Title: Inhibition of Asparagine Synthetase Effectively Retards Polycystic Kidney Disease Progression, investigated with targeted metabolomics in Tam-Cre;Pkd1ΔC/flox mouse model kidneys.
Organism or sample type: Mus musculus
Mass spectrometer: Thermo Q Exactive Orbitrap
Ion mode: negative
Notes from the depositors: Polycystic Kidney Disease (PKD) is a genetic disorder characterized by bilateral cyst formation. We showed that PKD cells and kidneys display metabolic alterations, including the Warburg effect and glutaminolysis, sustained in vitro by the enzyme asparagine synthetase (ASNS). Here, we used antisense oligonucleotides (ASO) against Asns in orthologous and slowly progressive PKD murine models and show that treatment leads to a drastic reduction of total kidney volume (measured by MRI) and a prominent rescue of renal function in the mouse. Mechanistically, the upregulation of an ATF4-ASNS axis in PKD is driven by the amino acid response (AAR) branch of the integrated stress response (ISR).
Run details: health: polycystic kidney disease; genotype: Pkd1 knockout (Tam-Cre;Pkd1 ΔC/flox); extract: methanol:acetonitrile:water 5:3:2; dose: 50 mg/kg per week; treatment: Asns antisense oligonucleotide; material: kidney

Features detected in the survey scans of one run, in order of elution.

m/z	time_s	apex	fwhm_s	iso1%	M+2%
767.516	176	5.8e4	2	-	-
399.097	176	2.2e5	2	27	19
459.119	176	1.6e5	2	-	-
125.900	176	5.3e4	14	-	-
460.118	177	8.4e4	2	-	-
736.528	177	5.6e4	14	-	-
389.350	177	5.4e4	2	-	-
305.249	177	2.1e5	2	-	-
253.217	177	7.4e4	4	-	-
677.449	177	7.0e4	13	-	-
538.377	177	6.2e4	3	-	-
725.494	177	5.6e4	5	-	-
389.275	177	5.4e4	8	-	-
367.241	177	7.6e4	1	-	-
742.511	177	6.3e4	11	-	-
661.560	177	1.7e5	2	55	-
306.197	177	5.9e4	5	-	-
285.098	177	5.5e4	2	-	-
375.278	178	6.6e4	5	-	-
160.943	178	6.0e4	9	-	-
315.145	178	5.6e4	9	-	-
337.311	178	1.1e5	5	-	-
724.520	178	9.6e4	8	-	-
780.519	178	5.5e4	7	-	-
317.124	178	5.5e4	9	-	-
439.379	178	8.6e4	7	-	-
391.289	178	6.2e4	8	-	-
403.307	178	5.5e4	2	-	-
760.521	179	7.1e4	1	-	-
143.035	179	5.4e4	10	-	-
671.565	179	6.7e4	2	-	-
341.270	179	3.9e5	2	25	-
798.537	179	8.5e4	5	-	-
136.863	180	1.4e5	2	-	-
389.288	180	1.1e5	1	-	-
851.563	180	6.6e4	6	-	-
824.581	180	5.4e4	4	-	-
499.364	180	1.7e5	2	43	-
759.518	180	9.6e4	9	-	-
390.295	180	7.4e4	3	-	-
330.292	180	6.6e4	4	-	-
797.534	180	2.0e5	4	-	-
65.015	180	9.0e4	5	-	-
790.503	180	7.1e4	5	-	-
850.597	180	6.8e4	7	-	-
405.304	180	5.9e4	3	-	-
785.670	180	5.2e4	3	-	-
80.917	181	6.2e5	9	-	-
83.025	181	5.1e5	1	-	-
371.138	181	8.2e4	13	-	-
913.581	181	8.1e4	7	87	-
838.433	181	6.5e4	18	-	-
366.222	181	1.7e5	4	-	-
136.863	181	1.2e5	1	-	-
240.077	181	7.1e4	4	-	-
161.046	181	6.1e4	6	-	-
160.937	181	1.3e5	6	-	-
902.522	181	7.4e4	11	-	-
521.387	181	7.1e4	6	-	-
146.035	181	7.0e4	9	-	-
737.536	181	6.9e4	6	-	-
831.595	181	5.9e4	4	-	-
201.113	181	5.4e4	7	-	-
83.025	182	6.0e5	1	-	-
99.020	182	6.3e4	1	-	-
240.081	182	6.0e4	9	-	-
299.259	183	9.4e4	2	-	-
215.056	183	9.1e4	4	-	-
395.293	183	8.1e4	2	-	-
112.988	183	5.8e4	4	-	-
705.535	183	5.7e4	2	-	-
65.059	184	6.5e5	1	-	-
495.318	184	2.6e5	3	44	-
613.560	184	2.2e5	3	-	-
419.346	184	7.3e4	5	-	-
808.605	184	6.9e4	2	-	-
243.160	184	5.4e4	3	-	-
132.868	184	5.3e5	6	-	-
68.996	184	2.2e5	83	-	-
317.251	184	1.4e5	3	-	-
732.628	184	7.0e4	2	-	-
185.046	184	6.7e4	5	-	-
125.900	184	5.8e4	2	-	-
571.326	184	5.5e4	4	-	-
301.239	184	6.0e5	2	22	-
135.895	184	4.5e5	4	-	-
165.019	184	2.7e5	69	-	-
291.210	184	2.3e5	2	-	-
137.892	184	1.9e5	2	-	-
429.213	184	1.9e5	4	33	-
136.863	184	1.8e5	4	-	-
355.158	184	1.8e5	2	-	-
160.937	184	1.2e5	4	-	-
588.342	184	1.1e5	3	-	-
293.207	184	1.0e5	2	-	-
656.459	184	7.8e4	4	-	-
245.067	184	7.8e4	5	-	-
126.965	184	6.6e5	15	-	-
337.236	184	2.0e5	3	-	-
315.254	184	9.8e4	2	-	-
528.310	184	8.2e4	6	-	-
134.047	184	7.9e4	4	-	-
705.571	184	6.8e4	6	-	-
273.075	184	5.5e4	13	-	-
65.170	185	2.3e5	3	-	-
588.528	185	1.5e5	3	-	-
369.259	185	1.3e5	3	-	-
298.156	185	9.3e4	14	-	-
807.603	185	8.5e4	2	-	-
621.404	185	8.4e4	2	-	-
512.290	185	7.2e4	10	-	-
327.180	185	6.0e4	19	-	-
393.287	185	5.3e4	10	-	-
730.628	185	6.4e5	3	33	-
485.271	185	2.6e5	63	-	-
441.263	185	2.3e5	5	-	-
242.176	185	1.3e5	2	-	-
820.563	185	1.1e5	4	-	-
789.592	185	1.1e5	3	60	-
614.563	185	9.8e4	4	-	-
158.941	185	9.4e4	3	-	-
169.051	185	9.1e4	2	-	-
443.260	185	8.6e4	3	-	-
468.282	185	7.4e4	4	-	-
227.093	185	7.1e4	5	-	-
680.550	185	6.6e4	3	-	-
712.491	185	6.5e4	5	-	-
397.254	185	5.6e4	8	-	-
189.040	185	5.4e4	4	-	-
164.021	185	5.3e4	7	-	-
159.939	185	5.7e5	59	-	-
126.936	185	8.5e4	7	-	-
185.118	185	7.1e4	7	-	-
922.490	185	6.3e4	2	-	-
411.348	185	5.8e4	3	-	-
99.009	185	5.6e4	4	-	-
80.917	185	6.1e5	6	-	-
99.020	185	5.9e4	2	-	-
389.326	186	3.0e5	14	-	-
389.331	186	1.3e5	3	-	-
136.863	186	1.0e5	1	-	-
152.002	186	1.0e5	11	-	-
537.489	186	6.9e4	2	-	-
377.299	186	1.7e5	9	-	-
869.611	186	8.0e4	21	-	-
819.595	186	6.3e4	3	-	-
173.046	187	5.6e5	14	-	-
317.225	187	1.9e5	2	-	-
67.950	187	1.7e5	2	-	-
327.254	187	1.3e5	2	-	-
319.222	187	8.1e4	2	-	-
70.312	187	6.6e4	2	-	-
393.312	187	6.4e4	3	-	-
551.363	187	6.0e4	3	-	-
776.551	187	5.4e4	6	-	-
377.236	187	4.1e5	2	29	-
755.641	187	3.6e5	2	57	20
443.356	187	3.0e5	2	35	-
88.004	187	2.8e5	10	-	-
587.454	187	2.1e5	2	50	-
563.505	187	1.1e5	2	-	-
363.252	187	9.0e4	2	-	-
369.268	187	6.6e4	8	-	-
135.971	187	6.2e4	47	-	-
831.595	187	5.8e4	7	-	-
898.491	187	5.6e4	4	-	-
846.617	187	5.5e4	6	-	-
341.196	187	5.4e4	22	-	-
68.061	187	5.3e4	1	-	-
160.937	187	1.3e5	2	-	-
521.334	187	8.8e4	2	-	-
133.992	187	6.2e4	22	-	-
212.979	187	5.8e4	2	-	-
784.521	187	5.3e4	8	-	-
255.088	188	1.4e5	2	-	-
107.923	188	5.3e4	1	-	-
136.863	189	1.2e5	1	-	-
759.566	189	6.3e4	9	-	-
160.937	189	1.1e5	2	-	-
389.335	189	7.5e4	4	-	-
368.266	189	5.5e5	64	-	-
865.579	189	1.5e5	12	-	-
97.328	189	1.5e5	16	-	-
618.485	189	1.1e5	5	-	-
221.082	189	8.6e4	16	-	-
570.331	189	7.1e4	3	-	-
468.282	189	5.7e4	3	-	-
418.325	189	5.5e4	2	-	-
515.282	189	5.3e4	16	-	-
393.278	190	1.1e5	3	-	-
793.537	190	8.3e4	9	41	-
826.560	190	7.5e4	12	-	-
539.326	190	7.0e4	5	-	-
747.563	190	6.7e4	5	-	-
867.595	190	6.5e4	7	-	-
378.294	190	6.4e4	8	-	-
558.402	190	5.7e4	5	-	-
389.296	190	2.5e5	5	-	-
637.560	190	1.1e5	2	-	-
451.291	190	7.6e4	6	-	-
538.387	190	6.6e4	9	-	-
267.233	190	5.8e4	3	-	-
297.244	190	5.7e4	8	-	-
365.249	190	5.3e4	4	-	-
132.868	190	5.0e5	8	-	-
393.296	190	1.7e5	52	-	-
441.250	190	9.2e4	2	-	-
419.202	190	6.2e4	1	-	-
824.581	190	5.5e4	2	-	-
134.035	190	5.4e4	6	-	-
80.917	191	5.9e5	3	-	-
417.205	191	9.2e4	2	-	-
341.270	191	7.4e4	1	-	-
160.937	191	1.2e5	1	-	-
452.278	191	9.2e4	10	-	-
821.566	191	5.9e4	8	-	-
164.021	191	5.7e4	3	-	-
83.058	191	3.9e5	6	-	-
721.502	191	2.5e5	7	-	-
83.169	191	1.3e5	6	-	-
389.331	191	1.1e5	7	-	-
847.443	191	7.9e4	5	-	-
136.863	191	1.4e5	3	-	-
369.268	191	6.4e4	6	-	-
130.957	191	5.3e4	6	-	-
422.328	192	6.6e4	9	-	-
128.933	192	5.7e4	15	-	-
248.582	192	1.3e5	2	-	-
536.406	192	9.1e4	8	-	-
687.578	192	6.1e4	9	-	-
390.295	192	5.9e4	5	-	-
83.025	193	3.1e5	5	-	-
106.041	193	2.7e5	1	-	-
117.933	193	8.2e4	4	-	-
389.284	193	6.9e4	2	-	-
126.965	193	6.2e5	4	-	-
366.222	193	2.3e5	9	-	-
313.079	193	9.6e4	4	-	-
355.285	193	9.5e4	2	-	-
743.641	193	6.7e4	3	73	-
136.863	194	1.4e5	2	-	-
202.970	194	5.4e4	9	-	-
599.544	194	4.2e5	3	46	-
433.333	194	9.0e4	4	-	-
431.356	194	8.0e4	3	-	-
669.459	194	7.1e4	2	-	-
547.422	194	7.8e4	2	-	-
365.237	194	6.6e4	3	-	-
705.572	194	5.8e4	3	-	-
558.402	194	5.7e4	2	-	-
99.020	194	6.8e4	3	-	-
223.118	194	5.8e4	12	-	-
100.004	194	5.3e4	3	-	-
389.336	195	8.3e4	5	-	-
185.046	195	5.4e4	26	-	-
143.035	195	6.2e4	15	-	-
257.140	195	6.7e4	6	-	-
521.387	195	5.9e4	2	-	-
612.386	196	6.4e4	7	-	-
453.395	196	5.7e4	4	-	-
80.917	196	5.6e5	3	-	-
303.109	196	6.0e4	6	-	-
136.863	196	1.2e5	5	-	-
146.035	196	6.3e4	14	-	-
393.278	197	6.0e5	3	23	-
403.306	197	1.4e5	2	31	25
342.173	197	1.1e5	4	-	-
792.517	197	8.7e4	4	-	-
171.048	197	6.3e4	9	-	-
377.300	197	1.0e5	3	-	-
171.066	197	5.3e4	2	-	-
173.046	197	5.3e5	8	-	-
775.541	197	2.4e5	6	-	-
395.275	197	1.9e5	3	-	-
655.456	197	1.0e5	2	-	-
185.082	197	9.5e4	4	-	-
306.196	197	8.7e4	2	-	-
552.273	197	6.4e4	14	-	-
315.145	197	6.3e4	16	-	-
394.299	197	6.2e4	3	-	-
297.120	197	5.9e4	24	-	-
367.222	197	5.6e4	28	-	-
743.543	197	5.3e4	10	-	-
299.150	198	5.3e4	2	-	-
365.237	199	8.2e4	3	-	-
509.336	199	6.5e4	3	-	-
599.544	199	5.0e5	2	42	9
431.356	199	8.9e4	2	-	-
80.917	200	5.8e5	4	-	-
132.868	200	4.9e5	14	-	-
389.331	200	1.0e5	19	-	-
355.286	200	8.1e4	3	-	-
223.028	200	6.5e4	13	-	-
127.001	200	6.2e4	16	-	-
843.594	200	5.5e4	6	-	-
429.213	201	4.5e5	3	-	-
137.892	201	2.7e5	6	-	-
569.329	201	1.9e5	8	-	-
724.520	201	8.5e4	3	-	-
817.536	201	5.3e4	4	-	-
196.028	201	7.5e4	21	-	-
112.999	201	6.6e4	21	-	-
397.254	201	6.2e4	8	-	-
486.274	201	9.1e4	7	-	-
591.321	201	6.4e4	17	-	-
515.282	201	6.3e4	11	-	-
538.387	201	6.2e4	7	-	-
677.550	201	5.9e5	9	56	42
83.025	201	4.5e5	1	-	-
106.041	201	3.2e5	2	-	-
589.336	201	2.4e5	9	-	-
596.348	201	1.3e5	10	-	-
680.478	201	1.0e5	10	67	-
615.360	201	8.2e4	11	-	-
445.239	201	7.7e4	9	-	-
571.326	201	7.2e4	6	-	-
85.949	201	6.4e4	10	-	-
780.519	201	6.4e4	19	-	-
85.171	201	6.3e4	21	-	-
415.322	201	6.2e4	2	-	-
737.536	201	6.1e4	8	-	-
670.301	201	5.5e4	2	-	-
174.049	201	5.5e4	11	-	-
359.296	202	6.7e4	2	-	-
587.339	202	6.2e5	11	41	-
173.046	202	4.5e5	4	-	-
593.373	202	4.3e5	32	-	-
132.900	202	4.3e5	6	-	-
419.151	202	3.5e5	16	-	-
277.051	202	3.3e5	13	-	-
467.287	202	2.8e5	29	-	-
443.242	202	2.3e5	10	-	-
306.201	202	2.1e5	16	-	-
161.914	202	1.9e5	21	-	-
295.264	202	1.9e5	4	21	-
421.148	202	1.6e5	10	-	-
704.569	202	1.5e5	6	42	-
240.081	202	1.3e5	8	-	-
513.355	202	1.2e5	5	-	-
430.216	202	1.2e5	6	-	-
590.339	202	1.2e5	7	-	-
755.527	202	9.0e4	2	38	-
287.114	202	8.8e4	13	-	-
138.890	202	7.3e4	10	-	-
712.492	202	7.1e4	8	-	-
551.363	202	6.6e4	10	-	-
353.200	202	6.0e4	17	-	-
870.622	202	5.5e4	2	-	-
426.187	202	5.4e4	8	-	-
759.566	202	5.3e4	15	-	-
840.532	203	6.5e4	11	-	-
171.048	203	5.5e4	11	-	-
78.919	203	5.5e5	18	-	-
160.937	203	1.7e5	15	-	-
155.071	203	5.3e4	13	-	-
83.025	203	4.1e5	2	-	-
106.041	203	3.5e5	1	-	-
143.035	203	5.8e4	9	-	-
669.298	204	9.2e4	7	-	-
821.647	204	7.0e4	8	-	-
241.075	204	6.4e4	5	-	-
453.271	204	5.3e4	10	-	-
389.293	204	2.3e5	5	-	-
821.566	204	6.3e4	8	-	-
407.266	204	5.9e4	13	-	-
597.350	204	5.3e4	4	-	-
80.917	204	5.0e5	4	-	-
240.077	204	1.0e5	9	-	-
158.942	204	8.6e4	1	-	-
614.358	205	2.2e5	11	-	-
287.994	205	6.4e4	15	-	-
769.548	205	5.8e4	7	-	-
389.336	205	5.4e4	4	-	-
365.164	205	2.5e5	21	-	-
389.293	205	2.3e5	6	-	-
478.294	205	1.4e5	6	-	-
655.456	205	1.2e5	5	-	-
446.170	205	1.1e5	14	-	-
816.532	205	8.5e4	7	-	-
313.079	205	8.0e4	13	-	-
134.897	205	6.9e4	2	-	-
687.579	205	6.2e4	4	-	-
468.290	205	5.9e4	7	-	-
115.051	205	5.4e4	5	-	-
126.965	206	6.4e5	42	-	-
159.939	206	6.1e5	13	-	-
792.532	206	8.4e4	7	-	-
612.385	207	5.5e4	14	-	-
743.523	207	5.9e4	15	-	-
276.054	207	7.7e4	11	-	-
201.113	207	6.8e4	24	-	-
822.563	207	6.4e4	6	-	-
117.933	207	7.2e4	2	-	-
366.218	208	1.1e5	2	-	-
423.384	208	8.8e4	3	-	-
295.264	208	7.0e4	2	-	-
731.436	208	6.7e4	11	-	-
558.402	208	5.5e4	4	-	-
80.917	208	5.6e5	2	-	-
106.041	208	4.8e5	2	-	-
